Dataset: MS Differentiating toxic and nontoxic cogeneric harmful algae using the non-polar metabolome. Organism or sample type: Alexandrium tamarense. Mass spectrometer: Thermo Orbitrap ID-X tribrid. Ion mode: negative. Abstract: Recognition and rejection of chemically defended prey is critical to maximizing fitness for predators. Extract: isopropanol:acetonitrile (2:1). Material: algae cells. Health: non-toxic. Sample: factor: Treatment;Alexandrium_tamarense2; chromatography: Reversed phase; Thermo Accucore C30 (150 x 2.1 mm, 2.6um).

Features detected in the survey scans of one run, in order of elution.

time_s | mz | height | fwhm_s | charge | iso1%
240 | 815.641 | 1.7e5 | 4 | - | -
241 | 985.519 | 1.1e6 | 4 | 1 | 75
241 | 693.604 | 6.5e5 | 10 | 1 | 49
241 | 1054.917 | 5.3e5 | 3 | 1 | 64
241 | 648.453 | 5.2e5 | 4 | 1 | 25
241 | 835.569 | 5.2e5 | 6 | 1 | 47
241 | 1173.714 | 5.2e5 | 4 | 1 | 77
241 | 496.446 | 4.3e5 | 5 | - | -
241 | 655.515 | 4.1e5 | 4 | - | -
241 | 700.492 | 3.8e5 | 4 | - | -
241 | 651.557 | 3.6e5 | 9 | - | -
241 | 715.500 | 3.5e5 | 4 | 1 | 56
241 | 735.615 | 3.5e5 | 10 | - | -
241 | 679.526 | 3.3e5 | 4 | 1 | 39
241 | 547.511 | 2.8e5 | 5 | 1 | 42
241 | 293.176 | 2.8e5 | 5 | - | -
241 | 737.630 | 2.4e5 | 10 | - | -
241 | 695.583 | 2.0e5 | 4 | 1 | 44
241 | 889.871 | 1.6e5 | 4 | 1 | 66
241 | 637.577 | 1.3e6 | 5 | 1 | 46
241 | 816.576 | 1.1e6 | 3 | 1 | 50
241 | 1080.933 | 6.2e5 | 3 | 1 | 86
241 | 668.493 | 6.1e5 | 3 | - | -
241 | 705.542 | 5.1e5 | 3 | 1 | 50
241 | 553.483 | 4.3e5 | 4 | 1 | 38
241 | 681.604 | 2.9e5 | 10 | 1 | 55
241 | 665.572 | 2.9e5 | 10 | 1 | 45
241 | 705.640 | 2.8e5 | 6 | 1 | 44
241 | 751.646 | 2.3e5 | 10 | - | -
241 | 765.625 | 2.1e5 | 10 | 1 | 53
241 | 791.641 | 2.0e5 | 10 | 1 | 49
241 | 679.624 | 1.9e5 | 8 | 1 | 64
241 | 779.677 | 1.8e5 | 6 | - | -
241 | 777.625 | 1.8e5 | 5 | - | -
242 | 741.516 | 1.2e6 | 7 | 1 | 43
242 | 1025.254 | 9.8e5 | 3 | 1 | 76
242 | 793.693 | 1.8e5 | 6 | - | -
242 | 605.515 | 1.7e5 | 10 | - | -
242 | 859.667 | 1.6e5 | 11 | - | -
242 | 173.436 | 2.6e5 | 6 | - | -
244 | 1593.111 | 4.6e5 | 6 | 1 | 100
244 | 1451.015 | 2.9e5 | 3 | 1 | 59
244 | 1684.113 | 2.6e5 | 3 | 1 | 126
244 | 797.516 | 6.9e5 | 5 | 1 | 26
244 | 1616.112 | 3.3e5 | 3 | 1 | 85
244 | 1030.523 | 2.1e5 | 6 | 1 | 74
245 | 1610.018 | 1.9e5 | 4 | 1 | 105
245 | 521.459 | 9.1e5 | 7 | 1 | 39
245 | 798.573 | 5.4e5 | 3 | 1 | 39
245 | 815.495 | 2.4e5 | 4 | 1 | 58
245 | 804.599 | 2.2e5 | 4 | - | -
246 | 651.593 | 8.4e5 | 18 | - | -
246 | 675.484 | 7.3e5 | 4 | 1 | 35
246 | 465.432 | 5.9e5 | 6 | - | -
246 | 551.533 | 4.6e5 | 6 | - | -
246 | 622.586 | 4.5e5 | 23 | 1 | 25
246 | 925.621 | 2.4e5 | 4 | 1 | 67
246 | 617.551 | 2.3e5 | 17 | - | -
246 | 1155.930 | 2.1e5 | 3 | 1 | 67
246 | 623.525 | 2.0e5 | 15 | 1 | 36
246 | 561.419 | 1.9e5 | 5 | - | -
246 | 649.577 | 8.5e5 | 7 | 1 | 47
246 | 955.508 | 8.5e5 | 4 | 1 | 77
246 | 873.537 | 5.7e5 | 4 | 1 | 38
246 | 637.541 | 5.2e5 | 7 | 1 | 46
246 | 591.535 | 3.2e5 | 7 | 1 | 45
246 | 197.808 | 3.1e5 | 3 | - | -
246 | 595.530 | 3.0e5 | 19 | 1 | 52
246 | 745.526 | 2.9e5 | 6 | 1 | 54
246 | 195.811 | 2.2e5 | 6 | - | -
246 | 439.416 | 2.1e5 | 6 | - | -
246 | 725.548 | 2.1e5 | 4 | - | -
246 | 740.547 | 1.7e5 | 3 | 1 | 37
246 | 653.500 | 1.6e5 | 7 | - | -
247 | 1417.981 | 1.1e6 | 3 | 1 | 106
247 | 861.502 | 1.1e6 | 7 | 1 | 42
247 | 714.532 | 8.5e5 | 4 | 1 | 50
247 | 495.454 | 5.1e5 | 3 | 1 | 41
247 | 721.635 | 4.5e5 | 20 | - | -
247 | 551.469 | 3.6e5 | 3 | 1 | 32
247 | 577.520 | 3.5e5 | 7 | - | -
247 | 661.578 | 3.4e5 | 6 | - | -
247 | 694.607 | 2.7e5 | 7 | - | -
247 | 535.511 | 2.5e5 | 7 | - | -
247 | 1531.086 | 2.2e5 | 3 | 1 | 100
247 | 661.468 | 2.1e5 | 3 | - | -
247 | 722.464 | 2.1e5 | 3 | - | -
247 | 609.573 | 2.1e5 | 18 | - | -
247 | 647.562 | 1.9e5 | 9 | - | -
247 | 1614.053 | 1.8e5 | 3 | 1 | 81
247 | 539.469 | 1.7e5 | 4 | - | -
247 | 511.438 | 1.6e5 | 4 | - | -
247 | 663.593 | 9.3e5 | 30 | - | -
247 | 516.428 | 4.3e5 | 4 | - | -
247 | 827.547 | 3.9e5 | 4 | 1 | 67
247 | 703.625 | 2.9e5 | 7 | - | -
247 | 553.428 | 2.6e5 | 5 | 1 | 44
247 | 721.461 | 2.4e5 | 6 | - | -
247 | 707.489 | 2.2e5 | 2 | - | -
247 | 619.530 | 2.2e5 | 23 | 1 | 49
247 | 734.639 | 2.1e5 | 18 | - | -
247 | 971.503 | 2.0e5 | 6 | 1 | 95
247 | 750.634 | 1.9e5 | 8 | - | -
247 | 271.171 | 1.8e5 | 3 | - | -
247 | 675.465 | 1.7e5 | 4 | - | -
247 | 723.662 | 1.7e5 | 4 | - | -
248 | 751.496 | 3.2e5 | 4 | 1 | 63
248 | 1213.903 | 2.1e5 | 4 | 1 | 103
249 | 1571.054 | 3.4e5 | 3 | 1 | 82
249 | 623.598 | 2.6e5 | 5 | - | -
249 | 586.484 | 6.5e5 | 3 | 1 | 35
249 | 1597.071 | 2.9e5 | 3 | 1 | 87
249 | 887.518 | 2.7e5 | 5 | 1 | 62
249 | 776.532 | 2.5e5 | 6 | 1 | 67
249 | 567.499 | 2.5e5 | 34 | 1 | 42
249 | 721.599 | 2.3e5 | 14 | - | -
249 | 817.657 | 2.1e5 | 6 | 1 | 63
249 | 550.494 | 2.0e5 | 6 | - | -
249 | 845.467 | 1.9e5 | 5 | - | -
249 | 662.581 | 1.6e5 | 6 | - | -
250 | 702.531 | 6.1e5 | 4 | 1 | 37
250 | 825.546 | 5.4e5 | 4 | - | -
250 | 299.099 | 4.2e5 | 17 | - | -
250 | 551.542 | 4.1e5 | 19 | 1 | 40
250 | 812.509 | 2.8e5 | 4 | 1 | 40
250 | 622.460 | 1.7e5 | 5 | - | -
250 | 631.567 | 1.7e5 | 8 | - | -
250 | 762.508 | 5.0e5 | 4 | 1 | 55
250 | 890.525 | 3.4e5 | 6 | 1 | 66
250 | 681.604 | 2.5e5 | 17 | - | -
250 | 599.433 | 1.7e5 | 4 | - | -
250 | 345.104 | 1.6e5 | 24 | - | -
251 | 788.524 | 1.1e6 | 4 | 1 | 53
251 | 858.610 | 6.9e5 | 4 | 1 | 48
251 | 936.515 | 2.3e5 | 2 | - | -
252 | 847.558 | 5.2e5 | 6 | 1 | 60
252 | 932.647 | 7.2e5 | 4 | 1 | 62
252 | 662.476 | 5.8e5 | 4 | 1 | 42
252 | 870.593 | 3.7e5 | 3 | 1 | 50
253 | 469.438 | 9.9e5 | 6 | 1 | 27
253 | 816.576 | 4.3e5 | 6 | - | -
253 | 861.560 | 1.8e5 | 6 | - | -
253 | 710.602 | 1.7e5 | 15 | - | -
254 | 610.460 | 6.9e5 | 4 | 1 | 36
254 | 734.467 | 4.5e5 | 4 | 1 | 47
254 | 838.569 | 3.7e5 | 5 | 1 | 59
254 | 771.518 | 3.5e5 | 4 | 1 | 59
254 | 724.573 | 2.0e5 | 4 | - | -
254 | 621.582 | 1.1e6 | 22 | - | -
254 | 688.477 | 1.0e6 | 4 | 1 | 47
254 | 727.516 | 8.4e5 | 5 | 1 | 58
254 | 767.532 | 5.0e5 | 5 | 1 | 45
254 | 700.484 | 3.5e5 | 4 | - | -
254 | 743.532 | 3.3e5 | 5 | 1 | 45
254 | 657.473 | 2.7e5 | 4 | 1 | 63
254 | 425.400 | 2.4e5 | 7 | - | -
254 | 758.579 | 2.1e5 | 8 | - | -
254 | 581.478 | 1.9e5 | 7 | - | -
254 | 775.646 | 1.8e5 | 26 | - | -
254 | 649.468 | 1.7e5 | 4 | - | -
254 | 601.468 | 1.6e5 | 4 | - | -
255 | 535.474 | 1.2e6 | 6 | 1 | 37
255 | 945.577 | 7.3e5 | 4 | 1 | 72
255 | 593.515 | 4.9e5 | 7 | 1 | 40
255 | 677.572 | 3.4e5 | 20 | - | -
255 | 779.605 | 3.2e5 | 4 | 1 | 60
255 | 815.641 | 2.3e5 | 4 | - | -
255 | 805.656 | 1.9e5 | 18 | - | -
255 | 720.623 | 1.9e5 | 10 | - | -
255 | 637.479 | 1.8e5 | 4 | - | -
255 | 623.536 | 9.7e5 | 4 | 1 | 34
255 | 158.975 | 9.6e5 | 9 | - | -
255 | 760.513 | 8.9e5 | 5 | 1 | 44
255 | 832.616 | 7.2e5 | 4 | 1 | 50
255 | 917.544 | 6.3e5 | 4 | 1 | 57
255 | 697.460 | 6.3e5 | 4 | 1 | 49
255 | 674.468 | 5.0e5 | 6 | - | -
255 | 969.524 | 3.9e5 | 4 | 1 | 70
255 | 846.610 | 2.4e5 | 4 | 1 | 58
255 | 841.599 | 1.9e5 | 4 | 1 | 71
256 | 465.432 | 6.7e5 | 6 | 1 | 41
256 | 787.514 | 5.1e5 | 4 | - | -
256 | 821.467 | 4.1e5 | 5 | 1 | 64
256 | 911.520 | 2.7e5 | 3 | 1 | 63
256 | 679.552 | 1.9e5 | 7 | - | -
256 | 828.621 | 1.9e5 | 5 | - | -
256 | 777.589 | 1.7e5 | 7 | - | -
256 | 711.484 | 1.7e5 | 4 | - | -
256 | 1369.981 | 1.3e6 | 4 | 1 | 96
256 | 631.458 | 3.0e5 | 4 | - | -
256 | 675.593 | 2.7e5 | 11 | - | -
256 | 383.353 | 2.5e5 | 9 | - | -
256 | 1251.943 | 2.2e5 | 4 | 1 | 84
256 | 1293.951 | 2.0e5 | 3 | 1 | 56
257 | 633.582 | 5.9e5 | 10 | 1 | 44
257 | 656.493 | 4.7e5 | 5 | - | -
257 | 1287.733 | 3.5e5 | 4 | 1 | 66
257 | 760.522 | 2.5e5 | 5 | - | -
257 | 999.534 | 2.3e5 | 10 | 1 | 100
257 | 693.542 | 2.2e5 | 6 | - | -
